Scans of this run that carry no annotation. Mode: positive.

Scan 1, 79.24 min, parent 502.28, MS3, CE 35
474.160: 4
456.522: 4
443.434: 10
442.324: 33
441.222: 9
415.339: 100
348.497: 10
261.198: 42
243.330: 11
154.893: 7

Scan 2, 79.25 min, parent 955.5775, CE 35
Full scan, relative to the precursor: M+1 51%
925.132: 13
906.959: 13
878.487: 22
794.011: 10
771.374: 20
480.303: 81
479.254: 100
478.210: 44
339.252: 15
338.176: 16

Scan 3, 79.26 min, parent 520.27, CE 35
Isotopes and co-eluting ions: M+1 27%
502.388: 100
501.543: 90
415.345: 23
348.296: 3
335.378: 26
261.222: 9
185.135: 7
184.077: 37

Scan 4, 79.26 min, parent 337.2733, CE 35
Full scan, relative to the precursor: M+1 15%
319.261: 38
263.326: 100
245.284: 82
189.078: 42
175.128: 43
163.108: 37
146.893: 30
134.978: 42
133.068: 32
121.066: 37

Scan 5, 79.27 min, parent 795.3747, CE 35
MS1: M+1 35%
777.376: 44
776.189: 24
765.021: 47
737.296: 46
663.385: 34
648.504: 35
644.450: 21
640.663: 24
568.077: 19
557.482: 100

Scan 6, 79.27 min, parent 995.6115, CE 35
977.274: 54
976.549: 62
962.906: 57
951.896: 62
934.413: 100
863.720: 46
827.271: 37
764.960: 51
560.019: 64
534.050: 45

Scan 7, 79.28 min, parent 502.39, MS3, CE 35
474.233: 7
466.436: 3
443.230: 8
415.282: 100
348.386: 12
317.210: 3
261.310: 46
243.234: 12
205.141: 4
155.108: 4

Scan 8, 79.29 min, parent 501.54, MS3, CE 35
484.234: 5
474.300: 5
458.273: 6
443.556: 4
442.398: 100
441.293: 26
415.230: 24
370.457: 4
261.310: 10
243.273: 6

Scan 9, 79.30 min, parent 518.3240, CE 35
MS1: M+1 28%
500.389: 100
487.387: 3
183.994: 66

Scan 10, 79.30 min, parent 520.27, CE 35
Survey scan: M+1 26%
502.259: 100
501.499: 58
415.234: 21
335.411: 27
261.263: 9
185.984: 2
185.037: 6
184.065: 28

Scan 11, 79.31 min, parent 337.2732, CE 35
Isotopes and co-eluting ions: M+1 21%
319.334: 43
263.310: 100
245.306: 87
189.126: 36
175.128: 60
163.180: 35
161.149: 35
147.037: 49
123.042: 32
106.983: 30

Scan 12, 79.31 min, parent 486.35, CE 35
468.309: 100
440.319: 42
422.356: 4
355.304: 73
329.402: 31

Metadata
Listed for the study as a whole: food metagenome, blank sample
Mass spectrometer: LTQ-FT (Thermo Fisher Scientific)
Sample: food: Natto; organism: food metagenome
Data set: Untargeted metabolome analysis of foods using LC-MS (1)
